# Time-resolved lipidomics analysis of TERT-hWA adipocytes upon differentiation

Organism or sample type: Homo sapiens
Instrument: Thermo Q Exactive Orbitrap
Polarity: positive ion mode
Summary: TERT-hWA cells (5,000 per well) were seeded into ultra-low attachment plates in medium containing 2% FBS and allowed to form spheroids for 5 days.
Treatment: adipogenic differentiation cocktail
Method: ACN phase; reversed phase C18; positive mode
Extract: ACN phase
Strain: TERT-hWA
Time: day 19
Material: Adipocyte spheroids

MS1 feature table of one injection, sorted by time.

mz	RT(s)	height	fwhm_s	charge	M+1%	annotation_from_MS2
638.657	902	3.7e5	21	1	45
593.599	904	1.3e6	19	1	40
615.581	904	7.9e5	19	1	40
906.260	923	5.2e5	16	1	84
682.599	928	9.5e5	29	1	47	TG 38:1, C41H76O6 [M+NH4]+
703.528	928	2.4e5	29	1	47
687.554	931	7.6e5	29	1	46	C41H76O6 [M+Na]+
661.539	939	2.5e5	16	1	50
656.584	942	3.2e5	16	1	41	C39H74O6 [M+NH4]+
846.294	963	5.1e5	16	1	82
815.701	974	5.1e5	56	1	51	SM 42:1;O2, C47H95N2O6P [M+H]+
710.631	989	2.2e5	24	1	60	TG 40:1, C43H80O6 [M+NH4]+
715.586	989	2.1e5	24	1	47
790.693	1038	2.0e5	13	1	49
823.680	1101	6.5e5	16	1	57
818.725	1101	5.9e5	16	1	57
792.709	1112	8.6e5	16	1	52
797.664	1112	7.9e5	16	1	58
813.638	1112	2.4e5	19	1	54
766.693	1114	2.3e5	19	1	54
771.649	1114	2.1e5	19	1	50
498.902	1152	9.5e5	911	-	-
702.865	1152	3.3e5	856	-	-
351.100	1152	2.7e5	909	-	-
851.711	1165	5.0e5	16	1	54	C53H96O6 [M+Na]+
846.756	1165	4.7e5	16	1	56	TG 50:3, C53H96O6 [M+NH4]+
359.241	1168	2.0e5	817	-	-
820.740	1173	2.8e6	16	1	57	TG 48:2, C51H94O6 [M+NH4]+
825.695	1173	2.6e6	16	1	57
841.669	1173	7.3e5	16	1	57	C51H94KO6+
848.769	1173	2.5e5	19	1	61
794.724	1181	8.1e5	16	1	52
799.680	1181	7.6e5	16	1	54
815.654	1181	2.4e5	16	1	44
770.852	1205	2.2e5	850	-	-
692.836	1218	2.8e5	901	-	-
760.823	1221	2.1e5	887	-	-
566.890	1226	6.5e5	903	-	-
848.771	1237	1.7e6	16	1	59	TG 50:2, C53H98O6 [M+NH4]+
853.727	1237	1.6e6	16	1	55	C53H98O6 [M+Na]+
